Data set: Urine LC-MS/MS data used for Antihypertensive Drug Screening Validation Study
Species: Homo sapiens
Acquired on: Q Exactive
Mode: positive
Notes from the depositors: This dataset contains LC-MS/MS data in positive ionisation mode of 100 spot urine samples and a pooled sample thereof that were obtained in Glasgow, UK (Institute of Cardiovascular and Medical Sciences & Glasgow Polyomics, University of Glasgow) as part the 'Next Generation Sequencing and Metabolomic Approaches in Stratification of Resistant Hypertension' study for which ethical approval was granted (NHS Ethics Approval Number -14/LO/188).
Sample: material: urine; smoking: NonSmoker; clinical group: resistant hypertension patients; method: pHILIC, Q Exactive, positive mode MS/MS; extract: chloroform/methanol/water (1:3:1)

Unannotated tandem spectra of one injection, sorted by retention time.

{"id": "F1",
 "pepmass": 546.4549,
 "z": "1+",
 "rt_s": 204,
 "mz_array": [143.0161,89.0054,55.0184,115.0215,454.2372,61.0108,148.9436,283.3494,102.0636,78.0737],
 "intensity_array": [999,508,505,152,90,84,75,73,65,64]}

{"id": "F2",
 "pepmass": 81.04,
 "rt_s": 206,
 "mz_array": [54.0342,53.9977,55.0171,57.0688,71.0838],
 "intensity_array": [999,283,113,48,41]}

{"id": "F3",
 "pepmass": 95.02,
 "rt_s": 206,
 "mz_array": [53.9978,54.0343,68.0497],
 "intensity_array": [999,612,18]}

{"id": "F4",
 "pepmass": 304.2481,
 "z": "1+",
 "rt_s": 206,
 "mz_array": [111.1164,69.0701,199.1689,55.0548,53.0023,91.0544,83.0859,57.0705],
 "intensity_array": [999,783,135,133,58,40,17,11]}

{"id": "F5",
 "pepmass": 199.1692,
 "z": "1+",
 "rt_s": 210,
 "mz_array": [69.0700,111.1164,55.0544,53.0025,83.0851,158.1530,71.0492,74.0964,57.0700,77.9893,167.9419],
 "intensity_array": [999,746,163,122,28,24,20,16,14,12,11]}

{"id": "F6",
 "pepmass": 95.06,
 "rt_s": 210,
 "mz_array": [53.9977,54.0343,95.0601,67.0289,64.0691,93.0002,71.0520],
 "intensity_array": [999,730,139,29,19,18,16]}

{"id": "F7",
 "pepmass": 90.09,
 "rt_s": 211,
 "mz_array": [72.0810,90.0912,70.0649,79.5824,70.4212,63.1586],
 "intensity_array": [999,504,114,28,26,23]}

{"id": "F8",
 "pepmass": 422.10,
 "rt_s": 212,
 "mz_array": [258.0307,286.0282,230.0377,318.0544,167.0742,422.1027,139.0548,376.0578,166.0649,173.0145,152.0623,346.0841,175.0307,126.0460,228.0223,149.0161,258.2828,363.2064],
 "intensity_array": [999,929,563,556,223,171,162,146,83,67,63,59,51,46,45,44,43,41]}

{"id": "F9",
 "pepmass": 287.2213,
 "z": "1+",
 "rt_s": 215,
 "mz_array": [111.1165,69.0700,55.0543,53.0027,83.0858,139.1777,109.8913,112.8791],
 "intensity_array": [999,788,139,41,28,26,26,21]}

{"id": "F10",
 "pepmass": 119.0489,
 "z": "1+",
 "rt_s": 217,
 "mz_array": [91.0542,119.0497,65.0387,80.0083],
 "intensity_array": [999,378,314,41]}

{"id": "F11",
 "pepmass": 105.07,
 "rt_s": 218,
 "mz_array": [105.0702,79.0538,103.0546,53.0389],
 "intensity_array": [999,349,257,155]}

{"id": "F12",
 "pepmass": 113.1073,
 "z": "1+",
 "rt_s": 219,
 "mz_array": [70.0650,96.0810,113.1070,67.0546,95.0600,58.0651,85.0650,65.0387,53.0389,95.0486,79.0545,72.0805,81.0572,56.0498,95.1339],
 "intensity_array": [999,530,312,232,204,102,87,40,37,37,34,33,31,24,16]}

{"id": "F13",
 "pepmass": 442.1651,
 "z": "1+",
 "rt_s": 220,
 "mz_array": [208.0954,207.0914,206.0801,191.0684,181.0851,180.0797,205.0760,236.0999,152.0616,190.0656,378.1356,153.0668,235.0999,193.0840,166.0730,171.0499,178.0632,340.1586],
 "intensity_array": [999,685,421,298,248,245,233,177,177,167,165,143,128,126,121,104,94,73]}

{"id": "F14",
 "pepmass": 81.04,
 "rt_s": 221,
 "mz_array": [54.0343,53.9978],
 "intensity_array": [999,330]}

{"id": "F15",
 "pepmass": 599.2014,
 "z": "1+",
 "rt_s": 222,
 "mz_array": [192.0804,165.0704,190.0655,178.0787,207.0915,191.0733,383.1245,152.0631,261.1009,180.0814,171.0689,205.0768,365.1113,377.1530,235.0965,206.0833,380.1510,193.0662],
 "intensity_array": [999,805,727,430,423,395,338,319,255,238,218,213,206,171,162,161,95,69]}

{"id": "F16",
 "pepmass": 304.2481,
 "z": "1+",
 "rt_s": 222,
 "mz_array": [111.1164,69.0700,199.1685,55.0544,53.0024,83.0851,57.0700,71.0492],
 "intensity_array": [999,797,138,112,67,26,21,18]}

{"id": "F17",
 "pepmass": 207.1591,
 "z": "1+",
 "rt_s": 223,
 "mz_array": [89.0596,57.0701,124.0865,165.1130,55.0547,151.0976,133.0859,101.0964,107.0698,83.0600,148.0869,119.0497,71.0492,105.0702,91.0543,83.0858,189.9022,73.0644],
 "intensity_array": [999,321,232,178,175,171,160,154,112,106,73,72,72,57,43,43,38,31]}

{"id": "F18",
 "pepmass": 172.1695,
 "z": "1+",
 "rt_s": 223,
 "mz_array": [172.1693,116.1067,60.0445,130.1587,57.0702,62.9293,107.9506,130.9665,74.0964,121.9667,53.0027,126.1104,89.9398,84.8689],
 "intensity_array": [999,222,193,149,99,48,43,21,18,14,14,14,13,9]}

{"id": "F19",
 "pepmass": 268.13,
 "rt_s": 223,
 "mz_array": [98.9839,120.0527,119.0496,91.0544,92.0570,130.0657,69.0335,65.0387,116.9946,66.0421,96.0523,67.0544,122.0690,93.0700,57.0337,57.0700,59.0494,53.0389],
 "intensity_array": [999,478,314,185,142,59,42,42,39,24,21,18,18,17,17,16,16,15]}

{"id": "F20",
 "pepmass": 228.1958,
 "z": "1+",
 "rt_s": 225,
 "mz_array": [95.0855,67.0545,81.0697,109.1011,55.0548,175.1494,193.1579,83.0851,97.1011,69.0699,210.1119,79.0545,91.0543,119.0855,123.1170,93.0700,133.1019,102.0098],
 "intensity_array": [999,709,674,470,440,434,300,256,142,123,102,95,90,84,80,76,73,65]}

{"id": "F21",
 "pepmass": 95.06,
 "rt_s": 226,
 "mz_array": [53.9978,54.0343,67.0544,95.0609,65.0387],
 "intensity_array": [999,666,101,82,17]}

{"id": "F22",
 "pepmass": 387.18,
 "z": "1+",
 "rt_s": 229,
 "mz_array": [105.0702,119.0497,91.0544,79.0545,121.0647,93.0701,53.0390,103.0546,69.0336,65.0387,95.0495,85.0287,81.0334,129.0539,51.0231,111.0442,83.0492,55.0543],
 "intensity_array": [999,121,119,114,96,94,76,67,61,27,23,16,16,16,14,14,14,13]}

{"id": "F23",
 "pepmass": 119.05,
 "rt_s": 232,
 "mz_array": [91.0544,65.0388,119.0497,117.0690,51.0235],
 "intensity_array": [999,406,389,67,44]}

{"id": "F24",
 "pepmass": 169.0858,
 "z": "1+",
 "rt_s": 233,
 "mz_array": [109.0645,111.0442,81.0696,123.0804,169.0850,79.0546,127.0751,99.0437,69.0335,151.0747,95.0855,123.0548,83.0492,99.0802,151.1117,67.0544,53.0389,109.1012],
 "intensity_array": [999,678,618,460,311,275,274,219,207,87,55,54,53,52,51,48,43,40]}

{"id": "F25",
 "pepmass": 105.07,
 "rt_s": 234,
 "mz_array": [105.0703,79.0545,53.0389,103.0545],
 "intensity_array": [999,280,128,102]}

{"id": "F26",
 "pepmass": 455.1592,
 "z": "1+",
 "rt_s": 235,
 "mz_array": [207.0912,180.0812,205.0764,235.0966,152.0622,190.0657,347.1051,206.0835,279.1563,192.0662,165.0707,153.0701,375.1119,178.0654,223.0875,214.0665,178.0789,311.1281],
 "intensity_array": [999,382,324,313,278,270,235,198,155,148,140,138,134,131,126,109,97,96]}

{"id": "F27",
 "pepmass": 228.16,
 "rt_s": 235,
 "mz_array": [95.0856,67.0545,81.0696,55.0544,109.1013,175.1488,193.1578,79.0545,83.0851,97.1011,69.0699,93.0700,133.1019,91.0543,107.0856,119.0855,137.0959,153.9362],
 "intensity_array": [999,876,643,574,568,483,264,263,256,212,120,108,106,89,71,71,60,59]}

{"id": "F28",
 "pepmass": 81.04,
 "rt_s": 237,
 "mz_array": [54.0343,53.9978,70.9284],
 "intensity_array": [999,389,20]}

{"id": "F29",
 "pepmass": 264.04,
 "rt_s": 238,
 "mz_array": [94.0528,67.0420,264.0425,76.0307,169.0770,168.0684,202.0741,171.9830,200.0809,91.0181,91.0543,172.0429,89.0595,50.0154,119.0497,229.1434,79.0178,144.1439],
 "intensity_array": [999,440,294,150,125,119,109,57,51,25,25,19,19,17,17,16,16,16]}

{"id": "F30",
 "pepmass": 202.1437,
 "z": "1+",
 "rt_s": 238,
 "mz_array": [114.1281,160.1333,156.1389,102.0909,55.0547,140.1609,87.0226],
 "intensity_array": [999,201,197,112,110,57,44]}

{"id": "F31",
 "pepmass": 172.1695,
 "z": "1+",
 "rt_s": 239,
 "mz_array": [172.1692,116.1067,130.1586,60.0445,57.0702,74.0964,53.0026,107.9495],
 "intensity_array": [999,212,170,167,92,27,21,6]}

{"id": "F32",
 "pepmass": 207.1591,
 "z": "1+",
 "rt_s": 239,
 "mz_array": [73.0650,89.0596,59.0495,57.0702,165.1130,131.1059,55.0547,133.0858,101.0964,53.0023,124.0867,105.0702,151.0959,83.0607,91.0543,79.0545,167.9068,57.0336],
 "intensity_array": [999,253,199,90,48,44,40,28,27,26,25,23,21,19,15,13,11,11]}

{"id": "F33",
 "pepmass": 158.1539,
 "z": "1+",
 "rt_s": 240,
 "mz_array": [158.1530,102.0911,57.0702,53.0026,146.8538],
 "intensity_array": [999,416,204,20,16]}

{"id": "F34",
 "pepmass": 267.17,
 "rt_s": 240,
 "mz_array": [98.9839,62.9294,119.0496,243.9650,91.0543,225.9554,248.9707,121.0643,65.0387,93.0701,69.0337,116.9945,67.0544,95.0495,181.9663,158.0530,137.0593,109.0644],
 "intensity_array": [999,498,377,260,185,110,95,45,44,33,32,29,25,24,23,21,19,18]}

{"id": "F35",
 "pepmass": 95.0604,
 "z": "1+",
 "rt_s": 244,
 "mz_array": [53.9978,54.0343,95.0600,67.0544,67.0294,85.8654,60.9602],
 "intensity_array": [999,643,127,35,21,16,14]}

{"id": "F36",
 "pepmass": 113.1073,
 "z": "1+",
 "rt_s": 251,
 "mz_array": [70.0649,96.0808,113.1069,95.0601,58.0656,72.0810,53.0389,56.0498,81.0571,68.0496,67.0544,79.0538,55.0547,88.0095,71.0912],
 "intensity_array": [999,558,266,231,110,77,61,59,26,26,24,20,18,13,13]}

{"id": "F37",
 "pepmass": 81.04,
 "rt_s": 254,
 "mz_array": [54.0343,53.9977],
 "intensity_array": [999,366]}

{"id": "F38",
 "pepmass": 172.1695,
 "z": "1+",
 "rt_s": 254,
 "mz_array": [172.1693,116.1068,60.0445,97.0650,55.0180,130.1587,57.0702,67.0544,112.0758,53.0023,74.0964,109.1012,62.9293,94.0649,69.0699,98.0601,126.1105,107.9506],
 "intensity_array": [999,225,196,165,162,149,108,39,37,28,17,12,12,11,11,10,7,6]}

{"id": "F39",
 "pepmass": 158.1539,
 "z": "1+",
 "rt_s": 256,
 "mz_array": [158.1531,102.0911,57.0703,59.0494,98.0961,72.0805,53.0023,95.0856],
 "intensity_array": [999,359,195,71,32,17,13,13]}

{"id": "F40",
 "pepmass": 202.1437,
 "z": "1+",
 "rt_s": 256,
 "mz_array": [156.1387,70.0650,100.0754,202.1446,82.0653,86.0960,55.0545,87.0681,114.0911,72.0805,138.1279,96.0809,69.0699,102.0910,86.0597,84.0803,53.0389,184.1322],
 "intensity_array": [999,245,228,227,83,65,48,48,44,41,39,31,27,26,23,23,13,12]}

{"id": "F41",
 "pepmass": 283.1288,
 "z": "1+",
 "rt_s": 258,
 "mz_array": [109.0645,84.0445,130.0501,137.0593,154.0866,129.0653,94.0416,83.0601,89.0596,147.0769,79.0538,56.0498,220.0968,95.0495,81.0696,57.0337,91.0544,67.0544],
 "intensity_array": [999,436,368,349,114,65,65,60,56,50,50,44,43,34,20,19,17,17]}

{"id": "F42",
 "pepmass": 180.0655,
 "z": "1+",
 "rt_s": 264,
 "mz_array": [105.0334,53.0390,56.9652,95.0497,51.0231,81.0336,77.0384],
 "intensity_array": [999,229,114,59,31,30,24]}

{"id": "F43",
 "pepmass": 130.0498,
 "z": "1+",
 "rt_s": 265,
 "mz_array": [84.0444,130.0501,56.0497,99.9445,56.9777],
 "intensity_array": [999,107,77,42,33]}

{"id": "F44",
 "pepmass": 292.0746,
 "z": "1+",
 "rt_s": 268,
 "mz_array": [292.0734,65.0388,198.0220,134.0596,67.0416,108.0443,94.0529,226.0979,95.0603,184.0872,93.0336,92.0499,96.0446,183.0798,167.0599,93.0445,80.0491,150.0550],
 "intensity_array": [999,679,611,412,351,333,321,274,249,202,185,81,78,62,59,57,54,42]}

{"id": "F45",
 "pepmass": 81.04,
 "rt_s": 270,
 "mz_array": [54.0343,53.9977,62.9062],
 "intensity_array": [999,397,23]}

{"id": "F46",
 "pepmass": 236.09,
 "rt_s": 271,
 "mz_array": [189.8821,212.8976,62.9294,64.9275,131.0517,195.0866,171.8702,55.0548,130.0502,177.0575,58.9953,138.0663,84.0445,105.0008,194.8856,56.0498,115.0753,76.0212],
 "intensity_array": [999,510,251,248,64,63,58,57,56,54,46,26,24,21,14,14,14,13]}

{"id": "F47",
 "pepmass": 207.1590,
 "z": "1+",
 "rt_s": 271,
 "mz_array": [89.0596,57.0701,133.0858,151.0959,55.0543,101.0964,73.0650,165.1130,59.0494,124.0867,83.0607,124.0421,107.0709,53.0027],
 "intensity_array": [999,353,166,162,95,81,80,75,57,55,47,46,46,45]}

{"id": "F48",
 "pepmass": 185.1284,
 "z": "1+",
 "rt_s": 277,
 "mz_array": [126.0917,98.0602,185.1290,125.1078,70.0651,143.1186,100.0756,69.0336,167.0538,149.0420],
 "intensity_array": [999,511,210,193,144,87,60,47,22,11]}

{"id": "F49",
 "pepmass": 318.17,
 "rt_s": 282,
 "mz_array": [85.0286,318.1684,241.1421,69.0700,139.1122,60.0811,199.0756,57.0337,301.1667,55.0543,111.1164,128.0617,141.0703,171.0796,300.1580,284.1655,93.0700,164.1075],
 "intensity_array": [999,758,263,216,140,92,69,61,61,57,48,40,38,37,23,22,22,21]}

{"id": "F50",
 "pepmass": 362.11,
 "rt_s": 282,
 "mz_array": [284.1378,213.0629,362.1140,85.0286,172.0387,350.3925,286.0742,259.2502,120.8981,52.9526],
 "intensity_array": [999,811,256,161,39,34,33,31,30,22]}

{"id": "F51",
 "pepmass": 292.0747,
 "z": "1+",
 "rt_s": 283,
 "mz_array": [292.0733,65.0388,198.0218,94.0529,226.0977,108.0443,134.0596,67.0416,95.0602,184.0872,93.0335,92.0498,183.0795,167.0600,96.0443,185.0718,80.0491,157.0067],
 "intensity_array": [999,694,607,356,354,339,310,300,230,190,167,77,73,69,56,55,49,40]}

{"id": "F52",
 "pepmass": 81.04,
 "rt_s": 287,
 "mz_array": [54.0343,53.9977],
 "intensity_array": [999,362]}

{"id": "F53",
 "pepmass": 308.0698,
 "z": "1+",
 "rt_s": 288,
 "mz_array": [308.0695,110.0478,82.0528,198.0219,65.0389,242.0936,108.0444,214.0160,94.0529,67.0416,134.0596,94.0651,200.0804,81.0449,104.0491,95.0603,150.0549,93.0336],
 "intensity_array": [999,534,375,362,358,282,259,238,158,158,141,135,100,94,91,89,87,85]}

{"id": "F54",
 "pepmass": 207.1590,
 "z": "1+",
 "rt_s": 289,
 "mz_array": [89.0595,57.0701,55.0547,133.0859,151.0977,124.0422,165.1131,101.0965,73.0650,107.0709,145.1223,78.9706,83.0859,114.0357,83.0607,55.0377,66.9842],
 "intensity_array": [999,331,232,195,186,86,84,81,71,59,54,46,45,45,41,35,35]}

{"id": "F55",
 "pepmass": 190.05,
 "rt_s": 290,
 "mz_array": [162.0550,190.0511,116.0498,89.0389,128.0493,134.0595,172.0386,116.0711,172.0964,98.0601,55.0547,69.0699,70.0655,107.0488,72.0804,126.0541,75.9722],
 "intensity_array": [999,568,268,193,88,78,77,27,27,26,15,15,14,14,13,12,11]}

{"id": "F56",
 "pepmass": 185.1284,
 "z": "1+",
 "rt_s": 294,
 "mz_array": [126.0916,98.0602,185.1290,125.1076,70.0651,143.1185,69.0336,100.0757,167.0537,149.0419],
 "intensity_array": [999,571,232,177,131,88,57,49,12,12]}

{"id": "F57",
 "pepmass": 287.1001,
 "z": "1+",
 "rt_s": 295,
 "mz_array": [250.0629,251.0675,287.1002,252.0612,265.1162,69.0700,270.0738,111.1163,196.0598,156.0103],
 "intensity_array": [999,132,84,46,25,20,18,18,17,12]}

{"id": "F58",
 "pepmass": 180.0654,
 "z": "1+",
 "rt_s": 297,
 "mz_array": [105.0335,53.0390,56.9652,95.0487,51.0231,77.0384,81.0336,116.0023],
 "intensity_array": [999,209,139,59,41,34,28,23]}

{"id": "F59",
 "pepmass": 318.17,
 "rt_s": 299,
 "mz_array": [318.1683,85.0281,301.1666,199.0757,171.0798,164.1074,241.1435,141.0703,185.0599,128.0617,300.1579,115.0542,69.0694,153.0704,60.0443,284.1654,175.0966,165.0688],
 "intensity_array": [999,275,144,116,66,59,47,44,44,43,43,41,38,35,34,34,33,33]}

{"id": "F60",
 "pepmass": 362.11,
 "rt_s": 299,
 "mz_array": [284.1373,213.0628,362.1131,85.0286,172.0408,72.0584,287.2341,159.8205,67.8976,277.8835],
 "intensity_array": [999,881,302,197,63,37,37,36,35,34]}

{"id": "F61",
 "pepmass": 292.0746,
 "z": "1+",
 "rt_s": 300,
 "mz_array": [292.0733,65.0388,198.0220,134.0596,108.0444,94.0529,67.0415,226.0976,95.0602,93.0334,184.0869,183.0798,92.0497,167.0605,185.0716,80.0493,96.0443,93.0445],
 "intensity_array": [999,798,644,470,463,430,410,357,265,235,219,90,80,79,68,65,60,53]}

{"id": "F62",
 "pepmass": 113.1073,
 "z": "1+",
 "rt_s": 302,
 "mz_array": [70.0651,96.0810,113.1070,95.0603,58.0653,81.0572,72.0811,79.0545,53.0389,56.0498,68.0492,55.0547,80.0498],
 "intensity_array": [999,480,301,191,115,63,61,40,38,26,17,16,15]}

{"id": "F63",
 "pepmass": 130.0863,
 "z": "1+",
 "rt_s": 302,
 "mz_array": [112.0757,84.0809,130.0865,58.0656,73.0283,71.0492,84.0445,67.0544,98.0602,94.0659,56.0498,117.9316],
 "intensity_array": [999,486,443,190,106,93,83,49,37,30,25,21]}

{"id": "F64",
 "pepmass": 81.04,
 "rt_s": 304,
 "mz_array": [54.0343,53.9979,63.8828],
 "intensity_array": [999,389,23]}

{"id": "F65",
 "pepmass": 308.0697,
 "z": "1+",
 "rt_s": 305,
 "mz_array": [308.0694,110.0478,82.0527,198.0219,65.0389,242.0933,108.0444,214.0159,67.0415,94.0520,134.0596,94.0649,200.0805,81.0448,93.0336,104.0492,150.0547,95.0601],
 "intensity_array": [999,600,437,419,361,285,273,219,181,166,144,134,117,107,100,100,99,94]}

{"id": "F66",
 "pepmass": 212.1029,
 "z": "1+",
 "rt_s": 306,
 "mz_array": [124.0869,212.0992,109.0755,83.0602,166.0976,170.0929,196.0599,96.0679,56.0500,58.0653,194.0940,156.0112,72.0805,123.0108,68.0497,95.0609,81.0447,97.0757],
 "intensity_array": [999,427,228,227,220,176,84,76,61,59,54,46,45,44,43,37,37,32]}

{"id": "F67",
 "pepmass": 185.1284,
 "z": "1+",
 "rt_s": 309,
 "mz_array": [126.0917,98.0602,185.1289,125.1077,70.0650,143.1186,69.0337,100.0756,149.0437],
 "intensity_array": [999,577,195,172,150,104,72,56,19]}

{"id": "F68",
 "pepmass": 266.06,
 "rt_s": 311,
 "mz_array": [250.0626,251.0672,95.0600,266.0599,252.0608,156.0108,94.0524,108.0441,124.0393,130.0500,84.0444,200.0805,91.0420,67.0419,96.0443,91.0543,131.0531,80.0132],
 "intensity_array": [999,132,114,84,47,47,43,38,38,38,34,32,30,25,24,23,22,21]}

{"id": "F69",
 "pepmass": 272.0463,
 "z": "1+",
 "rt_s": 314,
 "mz_array": [85.0287,272.0482,213.1104,61.0556,60.0810],
 "intensity_array": [999,410,94,56,55]}

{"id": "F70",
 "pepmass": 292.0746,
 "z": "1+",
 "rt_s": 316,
 "mz_array": [292.0733,65.0389,198.0220,108.0445,134.0597,226.0980,94.0530,67.0416,95.0602,184.0872,93.0336,92.0490,185.0719,183.0803,167.0599,96.0443,93.0573,157.0067],
 "intensity_array": [999,695,489,387,367,356,348,330,278,214,177,80,65,63,57,53,50,48]}

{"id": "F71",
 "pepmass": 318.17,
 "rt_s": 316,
 "mz_array": [85.0286,175.0964,318.1684,259.1195,60.0811,83.0859,55.0547,157.0866,69.0698,301.1667,57.0337,199.0754,93.0700,111.0809,84.0810,300.1580,241.1071,284.1655],
 "intensity_array": [999,373,342,193,157,143,136,125,79,63,60,59,54,41,28,27,24,22]}

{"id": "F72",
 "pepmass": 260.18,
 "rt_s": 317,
 "mz_array": [85.0286,201.1123,57.0337,60.0810,71.0856,109.9110],
 "intensity_array": [999,185,31,23,21,20]}

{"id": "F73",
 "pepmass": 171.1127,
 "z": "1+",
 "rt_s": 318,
 "mz_array": [125.1078,171.1135,72.0446,57.0575,108.0808,84.0811,84.0444,126.0917,89.0707,130.0502,130.0868,83.0851,55.0543,114.0911,56.0498,70.0649,154.0867,142.0866],
 "intensity_array": [999,821,105,97,91,82,64,46,43,42,22,21,20,19,16,16,15,13]}

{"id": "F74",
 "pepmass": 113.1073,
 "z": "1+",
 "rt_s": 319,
 "mz_array": [70.0651,96.0809,113.1069,95.0601,58.0652,81.0572,72.0805,56.0498,79.0538,68.0497,53.0389,55.0547,94.0658],
 "intensity_array": [999,429,286,144,97,58,56,49,22,19,16,15,11]}
